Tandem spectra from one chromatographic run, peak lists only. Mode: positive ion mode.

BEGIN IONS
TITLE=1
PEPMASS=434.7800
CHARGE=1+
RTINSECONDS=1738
98.999 100
102.118 16
123.103 19
184.133 11
202.030 28
208.924 11
210.867 21
284.692 21
334.679 24
335.005 11
END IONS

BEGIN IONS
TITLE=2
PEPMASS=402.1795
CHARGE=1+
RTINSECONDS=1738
99.033 51
221.143 39
222.138 59
225.041 100
226.013 92
239.155 46
240.025 66
296.125 90
300.004 42
314.089 29
END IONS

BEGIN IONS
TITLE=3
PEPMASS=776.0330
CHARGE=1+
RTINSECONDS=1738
184.107 25
314.346 57
315.353 100
467.857 3
509.820 5
541.972 4
578.040 3
605.098 4
715.045 5
716.526 3
END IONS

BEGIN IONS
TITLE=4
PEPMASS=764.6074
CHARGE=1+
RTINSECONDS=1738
86.038 4
184.121 100
185.023 26
186.023 17
186.955 3
236.216 30
287.332 3
584.584 4
623.515 5
705.554 5
END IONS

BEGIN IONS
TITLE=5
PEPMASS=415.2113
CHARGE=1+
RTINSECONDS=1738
72.999 3
73.999 3
90.995 5
94.998 3
119.112 100
120.116 59
147.017 3
151.001 3
216.062 3
345.972 6
END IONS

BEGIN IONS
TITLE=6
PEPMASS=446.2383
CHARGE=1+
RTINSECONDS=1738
72.978 26
91.059 27
99.087 93
149.115 20
149.942 17
203.071 24
203.955 33
204.987 14
359.042 43
360.083 100
END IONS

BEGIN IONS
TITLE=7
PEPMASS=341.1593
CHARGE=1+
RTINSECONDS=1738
57.008 22
70.988 10
73.023 100
81.076 8
91.058 92
95.061 8
99.049 86
323.162 8
324.729 15
325.048 16
END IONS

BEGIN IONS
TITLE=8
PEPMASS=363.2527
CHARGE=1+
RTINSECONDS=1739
56.945 35
69.085 4
81.014 7
95.007 4
123.049 7
148.985 100
202.154 7
251.074 21
307.135 10
345.178 4
END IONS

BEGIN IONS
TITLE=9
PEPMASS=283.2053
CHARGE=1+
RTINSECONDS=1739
54.966 10
57.002 8
88.097 38
142.067 100
END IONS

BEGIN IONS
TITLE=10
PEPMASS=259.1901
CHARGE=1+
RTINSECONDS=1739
69.101 54
100.939 63
107.035 43
111.060 86
121.007 45
123.068 100
129.002 69
203.042 47
217.112 49
241.191 84
END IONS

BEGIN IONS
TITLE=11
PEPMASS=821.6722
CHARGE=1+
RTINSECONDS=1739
86.045 6
184.052 100
185.036 13
638.572 9
762.550 10
END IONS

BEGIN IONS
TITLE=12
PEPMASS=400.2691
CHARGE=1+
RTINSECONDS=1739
56.960 87
71.081 43
83.069 45
88.066 82
199.150 66
239.116 49
249.192 93
267.217 80
277.047 100
295.126 76
END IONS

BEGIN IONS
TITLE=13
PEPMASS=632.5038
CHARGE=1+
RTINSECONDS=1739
280.105 15
283.240 77
284.188 100
285.171 47
335.219 14
337.244 89
339.289 35
340.376 47
449.383 30
599.636 19
END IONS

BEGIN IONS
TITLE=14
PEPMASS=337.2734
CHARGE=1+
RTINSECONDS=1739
54.945 35
56.928 48
67.079 76
68.997 58
81.080 98
83.061 42
95.057 100
97.080 36
109.136 54
123.122 41
END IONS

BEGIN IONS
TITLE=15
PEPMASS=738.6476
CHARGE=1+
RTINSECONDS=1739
85.998 4
87.039 3
146.890 2
184.056 100
185.038 28
186.014 10
313.122 3
557.638 3
599.602 12
681.454 7
END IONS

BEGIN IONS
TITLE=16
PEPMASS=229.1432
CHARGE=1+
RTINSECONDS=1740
54.985 20
69.022 22
83.035 9
95.034 10
100.055 100
104.973 9
108.063 13
114.082 15
115.118 11
150.924 13
END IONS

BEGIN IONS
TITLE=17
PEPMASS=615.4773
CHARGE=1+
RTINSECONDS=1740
227.217 25
262.187 25
279.068 20
280.063 21
282.238 22
283.167 100
284.186 68
339.302 39
340.288 23
375.181 43
END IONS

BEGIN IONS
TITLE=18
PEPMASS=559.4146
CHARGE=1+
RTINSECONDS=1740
165.108 6
171.047 6
227.140 34
279.117 33
282.172 34
283.198 100
335.141 11
338.278 27
339.147 7
524.456 4
END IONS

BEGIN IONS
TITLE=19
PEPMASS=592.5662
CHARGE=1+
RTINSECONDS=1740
236.168 2
261.826 4
262.222 100
262.809 3
426.696 3
536.378 2
556.562 3
574.618 13
END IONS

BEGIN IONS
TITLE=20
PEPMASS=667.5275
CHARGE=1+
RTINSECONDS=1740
74.087 11
429.223 5
498.503 8
499.304 15
543.554 17
555.425 55
555.888 5
611.512 100
611.997 6
649.591 9
END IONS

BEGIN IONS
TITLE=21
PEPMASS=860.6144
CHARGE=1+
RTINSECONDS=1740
86.068 19
146.942 20
184.006 57
592.649 7
655.617 12
677.627 100
678.215 8
716.596 7
801.585 54
860.617 30
END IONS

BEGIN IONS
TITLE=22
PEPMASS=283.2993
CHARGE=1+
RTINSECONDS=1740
54.928 11
57.020 7
88.099 36
142.132 100
END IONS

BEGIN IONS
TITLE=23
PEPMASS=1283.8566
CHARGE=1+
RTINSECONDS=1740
184.012 28
282.105 41
300.344 21
318.194 31
480.317 27
650.806 100
668.402 25
668.866 26
775.457 46
781.036 30
END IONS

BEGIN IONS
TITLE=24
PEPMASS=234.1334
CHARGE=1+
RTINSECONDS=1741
54.908 15
88.912 12
111.119 70
122.162 11
129.061 18
147.010 34
155.053 98
173.016 100
206.039 15
217.053 98
END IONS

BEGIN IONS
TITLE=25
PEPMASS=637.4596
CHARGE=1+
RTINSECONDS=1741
81.005 10
83.086 6
97.097 9
135.080 6
337.283 50
338.269 64
339.278 63
340.350 72
581.282 8
602.600 100
END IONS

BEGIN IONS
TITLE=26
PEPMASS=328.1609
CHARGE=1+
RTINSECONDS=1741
56.892 10
72.978 7
91.035 6
98.978 23
152.905 4
154.013 8
221.109 71
225.072 28
233.950 6
239.053 100
END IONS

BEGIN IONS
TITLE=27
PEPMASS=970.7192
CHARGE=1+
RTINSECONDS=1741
184.036 12
252.200 10
262.192 74
263.971 13
282.278 32
578.409 10
598.740 29
610.575 19
628.682 100
674.460 12
END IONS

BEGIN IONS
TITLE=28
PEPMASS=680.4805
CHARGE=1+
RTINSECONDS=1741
224.974 14
264.244 31
496.105 18
497.212 64
552.623 31
553.346 100
608.493 30
609.455 92
647.574 14
665.569 32
END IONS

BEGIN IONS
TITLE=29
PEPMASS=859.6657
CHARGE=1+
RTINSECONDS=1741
86.118 10
146.912 13
184.097 28
185.071 5
654.941 4
676.262 10
676.636 100
677.138 4
799.752 4
800.621 44
END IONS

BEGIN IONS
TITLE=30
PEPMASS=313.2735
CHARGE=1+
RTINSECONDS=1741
57.022 12
91.026 100
92.021 61
97.077 3
98.992 5
110.971 3
148.942 45
150.007 35
225.155 47
226.079 9
END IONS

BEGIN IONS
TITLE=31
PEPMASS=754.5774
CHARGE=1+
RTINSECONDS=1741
86.110 4
95.127 3
184.056 100
185.007 29
186.030 11
363.350 22
364.288 27
392.298 7
393.270 6
570.596 7
END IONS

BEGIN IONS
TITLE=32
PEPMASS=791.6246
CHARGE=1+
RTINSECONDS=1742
184.090 100
185.094 33
186.024 18
187.064 3
314.340 41
608.619 3
732.536 3
774.304 9
END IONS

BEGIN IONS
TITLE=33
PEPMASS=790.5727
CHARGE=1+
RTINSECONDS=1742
86.071 4
184.083 100
185.018 27
186.017 10
END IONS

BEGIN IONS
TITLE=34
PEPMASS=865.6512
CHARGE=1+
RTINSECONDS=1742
125.095 3
146.930 4
184.075 100
185.033 14
505.338 4
575.561 3
597.609 11
682.556 3
721.508 11
780.632 17
END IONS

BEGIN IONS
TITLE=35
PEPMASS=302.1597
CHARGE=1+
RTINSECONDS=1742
54.940 13
56.944 6
68.982 4
81.071 4
98.991 100
102.126 8
105.056 4
141.009 8
163.016 6
213.040 15
END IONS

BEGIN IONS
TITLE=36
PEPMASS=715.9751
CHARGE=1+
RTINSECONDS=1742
356.910 45
384.873 56
427.025 32
468.887 73
483.871 36
510.918 100
514.787 45
542.879 48
578.964 70
605.975 50
END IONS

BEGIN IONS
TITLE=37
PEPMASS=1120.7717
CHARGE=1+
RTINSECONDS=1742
250.150 8
262.186 100
263.965 3
280.172 8
354.169 2
586.602 7
598.581 13
616.624 33
625.334 4
780.632 3
END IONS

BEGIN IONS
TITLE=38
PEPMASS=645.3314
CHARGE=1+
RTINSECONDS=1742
72.970 12
75.002 14
81.056 10
159.098 30
323.042 14
339.000 19
407.163 29
463.216 16
545.277 87
627.371 100
END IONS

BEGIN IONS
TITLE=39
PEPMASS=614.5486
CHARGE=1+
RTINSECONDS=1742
68.952 57
81.078 55
83.043 55
85.107 45
93.083 52
94.979 59
121.141 51
307.257 100
308.325 100
466.820 60
END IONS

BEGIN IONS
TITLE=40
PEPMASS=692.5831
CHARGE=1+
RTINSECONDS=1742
74.024 53
99.957 5
109.090 3
184.040 30
354.162 5
509.135 5
550.946 8
568.458 4
632.981 4
692.593 100
END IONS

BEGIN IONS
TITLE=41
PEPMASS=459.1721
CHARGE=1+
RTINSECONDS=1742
149.049 51
159.102 100
221.085 47
225.039 74
226.051 62
239.097 71
240.061 62
295.996 38
300.016 75
383.305 82
END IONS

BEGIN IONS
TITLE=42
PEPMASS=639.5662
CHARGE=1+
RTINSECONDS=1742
69.072 12
82.967 12
109.032 14
338.306 19
339.380 41
340.214 44
341.288 46
527.390 74
583.504 100
604.565 69
END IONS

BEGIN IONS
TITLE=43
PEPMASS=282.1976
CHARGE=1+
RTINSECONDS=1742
55.019 10
56.980 18
71.041 11
73.006 10
83.116 17
95.101 13
109.140 11
265.940 11
267.217 100
267.948 26
END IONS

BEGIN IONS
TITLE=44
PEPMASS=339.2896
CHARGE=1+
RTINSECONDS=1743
55.001 44
56.991 84
69.077 100
81.057 62
83.037 92
95.122 71
97.104 76
109.092 48
121.094 40
135.041 39
END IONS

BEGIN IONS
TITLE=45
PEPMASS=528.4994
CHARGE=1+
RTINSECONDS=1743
71.004 5
85.060 11
86.106 6
102.120 100
104.084 27
184.056 37
402.664 6
458.822 4
472.405 5
510.505 12
END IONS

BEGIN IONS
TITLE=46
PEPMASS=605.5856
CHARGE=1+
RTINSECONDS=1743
69.053 27
71.103 26
83.079 35
85.115 25
95.130 58
97.109 41
111.104 21
265.272 31
299.328 22
570.597 100
END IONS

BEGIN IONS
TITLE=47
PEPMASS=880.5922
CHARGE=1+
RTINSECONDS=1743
86.088 10
184.094 100
184.992 19
186.032 15
305.885 37
603.585 46
697.636 9
782.769 9
862.613 9
880.580 45
END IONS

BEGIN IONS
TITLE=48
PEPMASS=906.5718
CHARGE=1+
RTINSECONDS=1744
149.031 27
183.966 42
220.963 34
225.047 47
298.941 43
305.896 47
355.193 69
359.088 100
429.031 42
629.597 44
END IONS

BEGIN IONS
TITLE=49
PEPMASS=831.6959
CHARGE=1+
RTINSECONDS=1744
86.087 14
146.982 17
184.103 80
185.108 3
341.324 4
489.267 4
627.643 11
649.166 2
649.610 100
773.617 35
END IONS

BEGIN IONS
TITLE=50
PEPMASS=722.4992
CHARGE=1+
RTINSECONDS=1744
146.975 28
184.089 100
185.034 36
186.049 13
359.169 5
495.269 3
576.412 8
581.701 3
598.632 96
607.531 5
END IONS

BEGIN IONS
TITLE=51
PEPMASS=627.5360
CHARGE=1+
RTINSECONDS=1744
81.102 8
83.063 6
93.071 5
95.071 9
159.079 7
262.271 17
341.335 12
342.289 16
546.274 7
610.619 100
END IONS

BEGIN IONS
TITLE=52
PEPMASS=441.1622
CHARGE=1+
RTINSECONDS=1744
68.987 8
95.026 10
99.039 100
109.117 8
159.046 21
265.243 10
329.192 10
352.100 37
381.339 19
385.309 25
END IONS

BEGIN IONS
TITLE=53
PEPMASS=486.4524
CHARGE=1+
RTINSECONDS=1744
59.985 100
95.047 19
102.045 13
255.046 12
311.377 14
338.009 12
420.133 22
428.124 14
430.319 39
469.391 12
END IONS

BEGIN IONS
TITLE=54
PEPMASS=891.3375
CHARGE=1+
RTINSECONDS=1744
85.926 2
184.048 21
185.137 2
313.934 6
314.340 100
623.470 7
776.494 3
786.583 3
806.765 3
874.342 15
END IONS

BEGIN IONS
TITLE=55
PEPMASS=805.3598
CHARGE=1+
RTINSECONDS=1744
86.073 14
146.915 18
184.032 36
342.310 7
552.346 9
600.549 6
621.565 13
622.552 100
746.602 39
788.376 31
END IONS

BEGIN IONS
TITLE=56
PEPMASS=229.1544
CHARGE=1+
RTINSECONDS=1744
54.936 8
56.921 5
69.039 22
88.020 5
100.080 100
108.001 5
114.116 14
115.084 7
151.069 5
211.115 5
END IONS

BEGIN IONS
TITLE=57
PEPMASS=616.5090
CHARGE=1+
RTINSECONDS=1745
263.112 62
268.180 42
319.176 90
323.208 76
324.121 32
357.859 44
375.226 64
376.226 100
428.058 32
432.262 63
END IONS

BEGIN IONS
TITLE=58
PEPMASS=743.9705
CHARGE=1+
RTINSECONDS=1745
184.070 100
412.704 26
413.045 17
427.827 17
454.829 27
496.952 44
511.885 44
538.904 65
584.531 16
620.840 60
END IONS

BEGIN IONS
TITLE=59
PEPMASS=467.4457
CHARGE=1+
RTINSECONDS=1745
66.972 87
71.059 29
85.031 45
95.046 69
99.054 24
109.131 44
113.127 100
355.750 36
369.674 63
383.783 60
END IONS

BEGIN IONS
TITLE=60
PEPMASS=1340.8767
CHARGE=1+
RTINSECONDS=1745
126.040 26
203.950 41
264.222 100
265.037 45
282.162 33
600.618 19
631.540 32
632.776 22
970.871 22
1120.243 33
END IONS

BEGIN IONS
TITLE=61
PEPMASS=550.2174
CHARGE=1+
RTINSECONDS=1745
221.017 13
223.055 18
238.952 15
357.013 14
372.094 14
384.760 100
426.775 55
441.073 16
468.845 32
497.378 38
END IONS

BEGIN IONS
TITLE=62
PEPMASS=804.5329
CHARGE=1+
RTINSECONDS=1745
86.042 14
146.978 19
184.055 53
185.041 9
495.341 5
551.377 7
599.505 9
607.446 7
621.505 100
745.527 38
END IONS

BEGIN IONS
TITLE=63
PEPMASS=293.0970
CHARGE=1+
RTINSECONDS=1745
56.914 8
58.912 8
70.997 9
80.991 8
101.003 75
109.060 11
122.930 100
147.037 7
149.072 25
237.096 8
END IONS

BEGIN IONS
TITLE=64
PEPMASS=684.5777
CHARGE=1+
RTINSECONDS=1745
66.925 12
85.000 9
95.089 12
239.230 8
355.075 16
358.974 23
411.340 60
425.405 72
429.013 8
537.551 100
END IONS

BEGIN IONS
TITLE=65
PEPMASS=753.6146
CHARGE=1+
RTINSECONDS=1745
184.110 100
185.014 17
363.304 26
392.395 6
END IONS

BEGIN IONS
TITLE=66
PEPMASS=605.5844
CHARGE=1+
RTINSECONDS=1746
71.065 10
80.963 11
83.078 11
95.124 15
97.079 10
109.098 10
439.276 23
495.324 75
551.350 30
572.589 100
END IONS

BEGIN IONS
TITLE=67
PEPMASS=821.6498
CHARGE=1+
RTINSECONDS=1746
86.082 11
146.912 5
184.003 100
185.041 17
638.609 56
762.641 34
END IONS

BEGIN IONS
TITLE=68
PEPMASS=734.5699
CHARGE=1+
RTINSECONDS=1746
184.040 100
185.063 27
186.044 13
439.318 2
495.303 16
551.462 16
607.438 21
663.519 11
END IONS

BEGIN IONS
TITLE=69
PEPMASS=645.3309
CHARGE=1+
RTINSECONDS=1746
81.040 13
91.085 14
159.079 49
340.078 13
407.078 12
408.129 30
464.020 18
545.230 13
546.276 77
628.439 100
END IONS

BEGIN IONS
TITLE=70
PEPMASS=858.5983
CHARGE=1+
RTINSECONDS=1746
86.121 13
146.991 18
184.006 54
184.891 6
267.965 6
283.972 5
653.568 15
674.509 6
675.586 100
799.542 26
END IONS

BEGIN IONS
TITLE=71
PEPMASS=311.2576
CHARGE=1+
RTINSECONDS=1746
56.898 15
69.035 12
71.002 7
73.054 18
81.069 8
91.021 17
221.055 69
225.053 37
239.057 100
311.261 32
END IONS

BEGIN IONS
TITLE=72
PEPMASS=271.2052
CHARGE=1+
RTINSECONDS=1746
54.946 15
57.027 25
83.052 13
88.061 21
95.093 22
142.040 48
147.045 22
155.109 12
228.969 16
271.207 100
END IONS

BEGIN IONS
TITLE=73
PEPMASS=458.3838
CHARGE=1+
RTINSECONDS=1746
87.990 17
109.064 21
127.096 100
181.000 35
198.993 15
203.114 37
308.299 62
356.396 10
440.325 11
458.379 62
END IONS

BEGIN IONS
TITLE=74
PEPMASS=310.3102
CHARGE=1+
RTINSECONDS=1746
56.919 26
58.927 73
69.030 23
83.016 29
95.009 15
97.110 41
101.101 100
111.128 25
275.226 24
293.162 23
END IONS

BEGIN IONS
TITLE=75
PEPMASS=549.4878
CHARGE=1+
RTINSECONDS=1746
69.009 35
71.081 41
81.061 50
83.119 34
85.028 41
95.095 100
97.059 35
109.037 42
264.235 92
265.327 99
END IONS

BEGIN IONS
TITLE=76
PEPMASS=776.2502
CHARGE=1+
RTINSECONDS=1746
147.002 14
184.078 100
225.009 23
299.016 17
315.248 10
316.349 16
510.847 7
571.663 8
593.670 21
717.512 18
END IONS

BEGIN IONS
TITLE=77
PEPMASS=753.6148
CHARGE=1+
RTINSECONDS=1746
86.069 4
125.027 2
184.106 100
185.058 28
186.058 12
363.292 16
364.345 18
392.291 3
393.324 4
570.551 8
END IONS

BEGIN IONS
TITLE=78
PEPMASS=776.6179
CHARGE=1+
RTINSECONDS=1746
86.095 8
146.968 18
184.066 100
185.055 6
316.312 6
385.296 6
571.616 9
593.554 24
652.564 5
717.561 16
END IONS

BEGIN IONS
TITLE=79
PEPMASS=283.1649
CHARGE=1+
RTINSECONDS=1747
54.935 10
88.055 38
142.020 100
END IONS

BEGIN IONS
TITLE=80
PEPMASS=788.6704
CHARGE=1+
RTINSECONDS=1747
183.986 100
185.981 6
END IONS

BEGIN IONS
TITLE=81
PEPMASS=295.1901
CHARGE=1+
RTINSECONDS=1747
56.972 7
72.984 21
90.934 22
221.123 4
225.069 100
227.073 14
229.029 2
249.222 2
END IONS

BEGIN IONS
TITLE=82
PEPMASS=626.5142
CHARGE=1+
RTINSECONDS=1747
220.965 10
225.099 14
239.101 14
241.046 8
250.271 14
262.256 100
280.336 16
295.123 8
297.047 7
608.639 13
END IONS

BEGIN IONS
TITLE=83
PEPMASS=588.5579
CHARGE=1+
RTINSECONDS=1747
81.082 5
95.024 6
109.013 6
225.242 7
254.276 4
272.242 5
299.319 37
346.336 21
570.579 100
588.560 14
END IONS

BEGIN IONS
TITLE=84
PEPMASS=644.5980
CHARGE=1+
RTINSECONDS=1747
184.036 6
250.180 7
262.203 100
264.267 4
280.175 17
608.663 4
609.440 2
626.584 13
END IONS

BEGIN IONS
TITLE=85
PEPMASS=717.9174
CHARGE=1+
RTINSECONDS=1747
184.025 100
386.681 12
428.679 14
470.844 20
513.018 24
523.784 12
558.444 9
576.515 15
581.066 14
608.109 10
END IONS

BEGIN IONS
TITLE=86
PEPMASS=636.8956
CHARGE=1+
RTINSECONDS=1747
69.092 5
81.084 7
95.092 10
97.114 5
109.100 6
263.282 7
313.336 11
337.331 77
339.250 100
601.600 68
END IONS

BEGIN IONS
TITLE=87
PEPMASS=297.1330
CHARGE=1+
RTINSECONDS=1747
54.952 15
69.095 15
72.994 15
81.111 14
91.023 32
93.025 14
225.135 37
226.081 17
226.989 100
283.093 22
END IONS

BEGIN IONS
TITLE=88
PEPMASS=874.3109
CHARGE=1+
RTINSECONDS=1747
184.149 100
185.057 17
314.290 19
315.348 29
790.678 2
END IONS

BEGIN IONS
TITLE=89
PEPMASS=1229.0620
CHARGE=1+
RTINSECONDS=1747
147.085 14
184.005 19
610.557 77
641.239 68
641.656 100
647.274 17
683.670 20
703.502 18
829.969 17
897.477 18
END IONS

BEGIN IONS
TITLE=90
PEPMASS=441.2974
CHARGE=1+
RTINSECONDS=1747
56.972 6
99.085 100
153.154 5
159.040 13
181.023 9
265.265 6
329.040 11
352.081 38
381.315 13
385.086 15
END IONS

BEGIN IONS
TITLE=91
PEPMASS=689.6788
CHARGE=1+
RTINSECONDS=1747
85.012 5
86.013 5
102.128 58
124.932 2
184.079 100
633.489 4
END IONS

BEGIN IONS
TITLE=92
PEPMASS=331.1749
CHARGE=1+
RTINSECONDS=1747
56.999 10
71.048 8
85.042 8
91.073 12
97.048 8
98.964 100
108.068 14
149.055 8
177.081 13
313.241 19
END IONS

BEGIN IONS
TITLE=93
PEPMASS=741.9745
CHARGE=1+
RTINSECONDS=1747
184.054 100
184.788 15
185.196 10
185.919 16
382.716 7
452.650 6
509.809 19
536.936 35
576.701 6
618.820 38
END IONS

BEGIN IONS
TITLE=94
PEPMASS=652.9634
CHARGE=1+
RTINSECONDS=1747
386.994 14
428.741 62
443.945 21
470.927 43
485.834 22
512.708 23
513.054 41
527.831 15
554.887 100
586.999 37
END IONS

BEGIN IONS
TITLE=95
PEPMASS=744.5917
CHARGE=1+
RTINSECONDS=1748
86.077 4
125.021 2
184.046 100
185.029 12
604.596 15
621.516 5
END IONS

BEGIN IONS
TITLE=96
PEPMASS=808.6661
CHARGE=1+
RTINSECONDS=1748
146.965 7
184.061 100
185.005 2
262.261 8
603.645 6
625.590 24
749.592 13
808.660 11
END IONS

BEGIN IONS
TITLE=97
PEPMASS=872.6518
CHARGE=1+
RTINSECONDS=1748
97.125 3
104.112 3
125.008 3
146.988 13
184.081 100
667.676 13
689.266 2
689.667 29
813.594 54
814.237 2
END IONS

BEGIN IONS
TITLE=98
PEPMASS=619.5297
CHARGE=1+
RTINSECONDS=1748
95.029 23
109.093 20
289.243 39
313.310 57
337.287 29
363.311 32
527.501 37
545.572 30
601.609 93
619.521 100
END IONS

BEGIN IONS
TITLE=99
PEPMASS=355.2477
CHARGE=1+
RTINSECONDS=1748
56.978 20
73.011 63
91.065 54
149.074 7
164.968 7
249.146 20
267.144 17
268.916 16
285.048 100
337.306 6
END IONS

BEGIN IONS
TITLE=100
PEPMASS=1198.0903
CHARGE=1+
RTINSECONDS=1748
493.160 7
610.645 53
611.125 10
611.546 100
612.338 17
612.675 43
625.473 12
721.807 9
843.083 17
1103.787 11
END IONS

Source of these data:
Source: Homo sapiens
MS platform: Orbitrap Eclipse
Preparation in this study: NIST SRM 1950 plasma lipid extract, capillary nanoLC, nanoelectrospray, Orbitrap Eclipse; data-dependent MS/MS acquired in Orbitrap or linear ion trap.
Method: MS/MS in quadrupole linear ion trap
Material: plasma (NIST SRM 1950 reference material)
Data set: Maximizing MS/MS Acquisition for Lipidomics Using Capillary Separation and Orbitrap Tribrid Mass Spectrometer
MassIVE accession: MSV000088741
